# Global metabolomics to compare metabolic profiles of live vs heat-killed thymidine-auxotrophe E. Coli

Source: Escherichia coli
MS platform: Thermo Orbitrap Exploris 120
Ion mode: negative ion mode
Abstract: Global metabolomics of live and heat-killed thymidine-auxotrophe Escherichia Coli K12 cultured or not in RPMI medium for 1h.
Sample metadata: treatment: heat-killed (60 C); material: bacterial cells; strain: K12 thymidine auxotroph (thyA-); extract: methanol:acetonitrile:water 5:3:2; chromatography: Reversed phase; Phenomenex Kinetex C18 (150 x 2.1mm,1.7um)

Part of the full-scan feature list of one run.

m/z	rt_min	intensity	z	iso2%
234.976	1.28	1.1e6	-	-
145.963	1.28	1.6e6	-	-
202.079	1.29	1.5e6	-	-
80.917	1.31	8.3e5	-	-
78.919	1.32	8.2e5	-	-
145.963	1.34	1.6e6	-	-
80.917	1.37	7.8e5	-	-
145.963	1.38	1.6e6	-	-
234.976	1.39	1.0e6	-	-
80.917	1.39	8.3e5	-	-
202.079	1.42	1.5e6	-	-
145.963	1.43	1.5e6	-	-
80.917	1.46	8.0e5	-	-
116.929	1.46	1.5e6	-	-
145.963	1.47	1.5e6	-	-
80.917	1.47	8.1e5	-	-
116.929	1.48	1.5e6	-	-
234.976	1.48	1.0e6	-	-
202.079	1.50	1.5e6	-	-
78.919	1.50	8.1e5	-	-
145.963	1.52	1.6e6	-	-
80.917	1.53	8.3e5	-	-
116.929	1.55	1.5e6	-	-
234.976	1.55	1.0e6	-	-
145.963	1.57	1.6e6	-	-
234.976	1.60	1.1e6	-	-
234.976	1.61	1.0e6	-	-
78.919	1.62	8.3e5	-	-
80.917	1.62	8.6e5	-	-
145.963	1.63	1.6e6	-	-
116.929	1.63	1.3e6	-	-
234.976	1.64	1.1e6	-	-
80.917	1.66	8.4e5	-	-
80.917	1.69	8.1e5	-	-
234.976	1.69	1.2e6	-	-
116.929	1.69	1.3e6	-	-
145.963	1.71	1.6e6	-	-
103.040	1.71	1.1e6	-	-
80.917	1.71	8.3e5	-	-
234.976	1.73	1.2e6	-	-
116.929	1.73	1.7e6	-	-
145.963	1.75	1.6e6	-	-
168.989	1.75	1.2e6	1	-
215.129	1.75	1.1e6	1	-
221.082	1.76	2.3e6	1	-
221.121	1.76	1.2e6	-	-
240.077	1.76	8.8e5	-	-
235.974	1.76	1.4e6	-	-
234.976	1.76	1.3e6	-	-
80.917	1.77	9.7e5	-	-
78.919	1.77	9.3e5	-	-
329.124	1.78	4.0e7	1	2
319.095	1.78	3.3e7	1	32
343.140	1.78	2.6e7	1	2
141.017	1.78	1.1e6	-	-
346.114	1.78	8.1e5	1	-
283.119	1.78	6.5e7	1	1
239.078	1.78	2.6e7	-	-
163.061	1.78	1.8e6	-	-
145.963	1.79	2.0e6	-	-
353.032	1.79	1.4e6	1	41
80.917	1.79	1.0e6	-	-
447.187	1.79	1.8e6	1	-
127.001	1.79	7.8e5	-	-
116.929	1.80	4.9e6	-	-
299.044	1.80	3.8e6	-	-
207.106	1.80	1.2e6	-	-
163.840	1.80	1.1e6	-	-
165.837	1.80	1.1e6	-	-
103.040	1.80	8.6e5	-	-
248.080	1.80	4.4e6	2	-
135.045	1.80	1.3e6	1	-
187.134	1.81	8.6e5	1	-
251.096	1.81	1.3e6	1	-
228.160	1.81	8.0e5	1	-
145.963	1.82	1.7e6	-	-
221.067	1.82	1.3e6	-	-
276.054	1.82	1.0e6	-	-
301.096	1.82	8.1e5	-	-
121.030	1.82	7.5e5	-	-
275.054	1.82	1.0e7	1	42
286.083	1.82	1.3e6	1	8
300.098	1.82	9.2e5	1	-
239.078	1.82	3.9e7	1	7
285.083	1.82	1.4e7	1	7
240.077	1.82	3.9e6	1	-
299.099	1.83	1.1e7	1	2
533.224	1.83	2.7e6	1	5
242.176	1.86	1.4e7	1	1
80.917	1.86	1.1e6	-	-
207.106	1.86	2.1e6	-	-
283.104	1.87	1.1e6	1	8
116.929	1.87	6.6e6	-	-
619.261	1.87	1.6e6	1	9
359.066	1.87	8.0e5	-	-
243.160	1.88	2.4e6	1	-
237.098	1.88	2.0e6	-	-
144.045	1.88	1.8e6	1	-
165.837	1.89	8.7e5	-	-
253.145	1.89	7.7e5	1	-
207.106	1.89	2.1e6	1	5
141.017	1.89	1.4e6	-	-
161.100	1.89	1.2e6	-	-
705.298	1.90	9.0e5	1	9
221.121	1.91	1.3e7	1	-
116.929	1.91	6.9e6	-	-
134.895	1.92	2.4e6	-	-
277.184	1.92	2.6e6	1	4
215.165	1.93	1.3e6	1	-
222.121	1.93	8.4e5	-	-
297.153	1.94	1.8e7	1	5
265.148	1.94	1.0e7	1	5
213.150	1.94	4.1e6	1	-
481.257	1.95	5.0e6	1	5
211.127	1.95	1.1e6	-	-
134.895	1.95	4.3e6	-	-
291.200	1.95	1.8e6	1	5
293.176	1.96	6.6e6	1	-
311.169	1.97	4.2e7	1	4
369.127	1.97	8.0e5	1	48
411.094	1.97	7.6e5	-	-
309.174	1.97	2.9e6	1	10
495.273	1.98	4.7e6	1	4
277.145	1.98	1.2e6	1	-
227.165	1.99	7.7e5	-	-
353.200	1.99	2.6e6	1	-
325.184	2.00	3.6e7	1	4
421.227	2.00	1.3e7	1	5
483.273	2.00	1.1e7	1	-
293.180	2.00	2.2e6	1	-
583.198	2.00	1.3e6	1	-
509.289	2.00	1.7e7	1	4
609.214	2.00	2.1e6	1	9
143.108	2.00	1.5e6	1	-
397.227	2.00	1.1e6	1	-
134.895	2.01	1.1e7	-	-
435.234	2.01	3.1e6	2	-
136.892	2.01	3.1e6	-	-
135.895	2.01	1.1e6	-	-
365.088	2.01	4.9e6	1	3
136.892	2.01	2.7e6	-	-
351.073	2.01	2.4e6	1	7
143.108	2.01	1.8e6	1	-
366.221	2.03	1.6e6	-	-
442.241	2.03	1.0e6	2	-
339.200	2.03	1.6e7	1	5
134.895	2.03	1.1e7	-	-
523.304	2.04	5.7e6	1	7
473.283	2.04	3.5e6	1	-
337.206	2.04	2.0e6	1	-
223.028	2.04	1.6e6	-	-
240.059	2.04	8.3e5	-	-
445.187	2.04	4.0e8	1	4
431.171	2.04	1.1e8	1	4
116.929	2.04	1.1e7	-	-
365.164	2.04	8.3e6	1	-
239.060	2.04	4.0e6	1	11
771.339	2.04	1.7e6	-	-
449.751	2.04	1.5e6	-	-
111.297	2.04	1.3e6	-	-
421.142	2.05	6.0e7	1	31
453.271	2.05	6.4e6	1	7
470.261	2.05	1.8e6	1	-
443.142	2.05	1.7e6	1	-
642.336	2.05	1.6e6	2	-
446.170	2.05	1.3e6	1	-
346.177	2.05	1.2e6	1	-
479.118	2.05	1.1e6	-	-
629.328	2.05	1.1e6	2	-
443.196	2.05	1.1e6	-	-
417.210	2.05	1.1e6	-	-
341.044	2.05	1.1e6	-	-
285.207	2.05	7.8e5	-	-
428.172	2.05	7.7e5	-	-
202.079	2.05	5.1e6	-	-
429.180	2.05	2.1e6	1	-
436.241	2.05	1.5e6	2	-
381.232	2.05	1.4e6	-	-
134.895	2.05	1.1e7	-	-
145.963	2.05	2.5e6	-	-
383.175	2.05	1.7e6	-	-
92.928	2.05	7.7e5	-	-
449.249	2.06	2.4e6	-	-
141.017	2.06	1.3e6	-	-
243.197	2.06	1.2e6	-	-
511.304	2.06	1.2e6	-	-
485.091	2.06	7.5e5	-	-
239.129	2.06	1.6e6	-	-
371.138	2.06	1.4e6	-	-
311.117	2.06	1.1e6	-	-
357.123	2.07	1.7e6	1	-
136.892	2.07	3.5e6	-	-
456.257	2.08	7.9e5	-	-
450.257	2.09	8.8e5	2	-
366.163	2.09	8.6e5	1	-
136.892	2.09	3.4e6	-	-
688.492	2.09	1.8e6	-	-
463.265	2.09	1.1e6	2	-
367.161	2.09	8.9e5	-	-
419.151	2.10	9.6e6	1	-
352.206	2.10	2.8e6	-	-
389.273	2.10	1.1e6	-	-
525.202	2.10	8.2e5	-	-
424.247	2.10	1.3e7	1	3
487.419	2.10	4.8e6	1	5
463.328	2.10	1.7e6	1	-
543.296	2.10	8.6e5	-	-
157.123	2.10	1.5e7	1	-
78.919	2.10	1.4e6	-	-
473.218	2.11	1.1e6	1	-
875.517	2.11	8.8e5	-	-
255.197	2.12	1.7e6	1	-
211.134	2.12	4.2e6	1	-
366.222	2.12	3.5e6	-	-
135.895	2.14	1.5e6	-	-
313.239	2.14	9.9e5	1	-
450.263	2.14	1.0e8	1	3
901.533	2.14	4.5e6	1	13
858.535	2.14	1.7e6	1	-
550.188	2.14	1.6e6	-	-
352.202	2.14	8.6e5	-	-
145.963	2.14	2.2e6	-	-
366.222	2.15	4.4e6	-	-
508.221	2.15	9.9e5	-	-
134.895	2.16	1.2e7	-	-
315.254	2.16	1.1e7	1	-
351.231	2.16	2.1e6	1	32
135.895	2.16	1.3e6	-	-
611.402	2.16	1.0e6	-	-
257.176	2.16	1.9e7	1	-
587.471	2.16	3.7e6	1	-
563.381	2.16	1.4e6	1	-
243.197	2.16	8.2e5	-	-
171.139	2.17	5.1e6	-	-
313.079	2.18	2.9e6	-	-
171.139	2.19	1.4e7	1	-
438.263	2.19	1.1e6	1	-
689.496	2.19	8.6e5	1	-
501.435	2.19	4.8e6	1	4
477.344	2.19	2.0e6	1	-
407.266	2.19	3.5e6	-	-
421.149	2.19	2.9e6	-	-
145.963	2.19	2.2e6	-	-
283.264	2.19	1.3e6	-	-
405.304	2.19	9.5e5	1	-
351.203	2.20	2.2e7	-	-
375.294	2.21	7.0e7	1	3
305.197	2.21	3.5e7	-	-
411.170	2.21	3.8e6	-	-
136.892	2.21	3.8e6	-	-
361.278	2.21	3.4e6	1	-
520.394	2.21	3.1e6	-	-
367.215	2.21	2.6e6	1	-
307.194	2.21	2.4e6	-	-
271.228	2.21	2.3e6	1	-
403.289	2.21	2.2e6	-	-
687.579	2.21	2.2e6	1	14
389.326	2.21	1.9e6	1	-
389.296	2.21	1.8e6	-	-
564.204	2.21	1.4e6	1	-
533.352	2.21	1.1e6	1	-
451.291	2.21	1.0e6	-	-
594.376	2.21	7.8e5	-	-
464.278	2.21	9.9e7	1	4
929.564	2.21	3.9e6	1	-
306.197	2.21	2.1e6	-	-
267.233	2.21	8.4e5	-	-
233.061	2.22	1.4e6	1	-
327.254	2.22	9.8e5	-	-
519.391	2.23	8.8e6	-	-
534.409	2.23	6.2e6	1	8
306.201	2.23	4.4e6	-	-
468.290	2.23	3.2e6	-	-
392.309	2.23	3.0e6	1	-
426.187	2.23	1.1e6	-	-
313.239	2.23	1.1e6	-	-
367.223	2.23	8.2e5	-	-
417.341	2.23	1.4e6	-	-
522.237	2.23	8.9e5	1	32
310.099	2.23	7.9e5	-	-
473.385	2.23	2.2e6	-	-
389.309	2.24	2.9e8	1	4
365.218	2.24	4.1e7	1	-
533.406	2.24	1.9e7	-	-
467.287	2.24	1.6e7	-	-
425.185	2.24	6.2e6	-	-
701.594	2.24	4.7e6	1	12
449.295	2.24	2.8e6	1	-
872.551	2.24	2.1e6	1	20
593.373	2.24	1.9e6	-	-
617.482	2.24	1.5e6	1	-
269.212	2.24	1.3e6	1	-
469.282	2.24	1.2e6	-	-
535.403	2.24	1.0e6	-	-
329.288	2.24	1.0e6	-	-
97.328	2.24	1.0e6	-	-
579.358	2.24	9.6e5	1	-
465.307	2.24	1.4e6	1	-
917.564	2.25	1.3e6	-	-
116.929	2.26	1.3e7	-	-
366.222	2.26	4.2e6	-	-
134.895	2.27	1.1e7	-	-
83.025	2.27	8.8e5	-	-
203.082	2.27	8.8e5	-	-
117.929	2.28	1.9e6	-	-
185.155	2.28	1.2e6	1	-
366.222	2.28	3.2e6	-	-
943.579	2.28	1.0e6	1	-
478.294	2.29	4.2e7	1	4
297.244	2.29	9.7e5	-	-
957.594	2.29	8.0e5	1	-
134.895	2.29	9.7e6	-	-
931.579	2.30	2.1e6	1	-
886.567	2.30	1.4e6	-	-
114.934	2.30	9.6e5	-	-
918.566	2.30	7.7e5	-	-
452.278	2.30	5.3e7	1	3
905.564	2.30	1.5e6	1	12
860.551	2.32	1.9e6	1	16
344.175	2.32	1.7e6	1	-
165.041	2.32	1.1e6	-	-
345.168	2.32	9.9e5	-	-
433.167	2.32	8.3e5	-	-
423.074	2.32	7.5e5	-	-
145.963	2.32	2.5e6	-	-
80.917	2.32	1.3e6	-	-
339.200	2.32	9.4e5	-	-
552.204	2.33	7.4e5	-	-
116.929	2.35	1.6e7	-	-
665.440	2.35	2.1e6	1	8
443.259	2.35	1.5e6	-	-
325.184	2.35	1.5e6	-	-
341.174	2.36	3.7e7	1	40
397.255	2.36	1.7e6	-	-
265.148	2.36	8.6e5	-	-
401.141	2.37	2.4e6	-	-
379.244	2.37	1.0e6	1	-
691.456	2.37	4.8e6	1	8
135.895	2.37	1.1e6	-	-
126.965	2.37	9.3e5	-	-
199.170	2.37	7.6e5	-	-
717.471	2.38	3.1e6	1	11
199.170	2.38	2.4e6	1	-
529.466	2.38	1.7e6	1	-
342.173	2.38	1.6e6	-	-
311.169	2.38	1.6e6	-	-
457.258	2.38	1.1e6	1	-
554.348	2.38	1.0e6	1	-
271.228	2.39	1.2e6	1	-
403.138	2.39	1.2e6	-	-
563.248	2.39	9.1e5	-	-
447.235	2.39	9.1e5	1	-
337.143	2.41	1.7e6	-	-
337.234	2.41	8.6e5	-	-
339.140	2.41	8.1e5	-	-
443.242	2.41	4.3e7	1	38
366.223	2.41	1.0e6	-	-
503.209	2.42	1.2e6	-	-
521.220	2.42	1.4e6	-	-
136.892	2.43	2.8e6	-	-
381.260	2.43	1.3e6	-	-
116.929	2.43	1.2e7	-	-
365.249	2.43	8.5e5	-	-
705.471	2.46	8.4e5	1	16
492.310	2.48	7.2e6	1	-
116.929	2.48	1.0e7	-	-
367.269	2.49	1.6e6	-	-
731.487	2.49	8.3e5	1	-
145.963	2.50	2.3e6	-	-
443.259	2.50	2.1e6	-	-
587.339	2.51	7.5e6	1	41
564.344	2.51	1.8e6	1	-
536.381	2.51	1.5e6	-	-
369.268	2.51	9.5e5	-	-
365.253	2.51	8.6e5	-	-
551.131	2.51	8.4e5	1	45
704.515	2.51	8.0e5	-	-
365.249	2.52	8.4e5	-	-
693.471	2.52	1.4e7	1	9
441.263	2.53	4.5e6	1	-
79.943	2.53	1.1e6	-	-
365.280	2.53	8.1e5	-	-
136.892	2.54	2.7e6	-	-
719.487	2.54	7.7e7	1	10
134.895	2.54	7.9e6	-	-
145.963	2.54	2.1e6	-	-
80.055	2.54	1.6e6	-	-
745.503	2.55	8.3e6	1	11
158.939	2.55	1.5e6	-	-
136.892	2.56	3.1e6	-	-
367.269	2.56	2.0e6	-	-
365.278	2.56	7.5e5	-	-
135.895	2.58	1.2e6	-	-
136.892	2.59	2.6e6	-	-
365.265	2.59	1.3e8	-	-
368.265	2.59	9.0e6	-	-
78.919	2.60	1.2e6	-	-
136.892	2.61	3.0e6	-	-
227.202	2.63	2.3e6	1	-
134.895	2.64	1.1e7	-	-
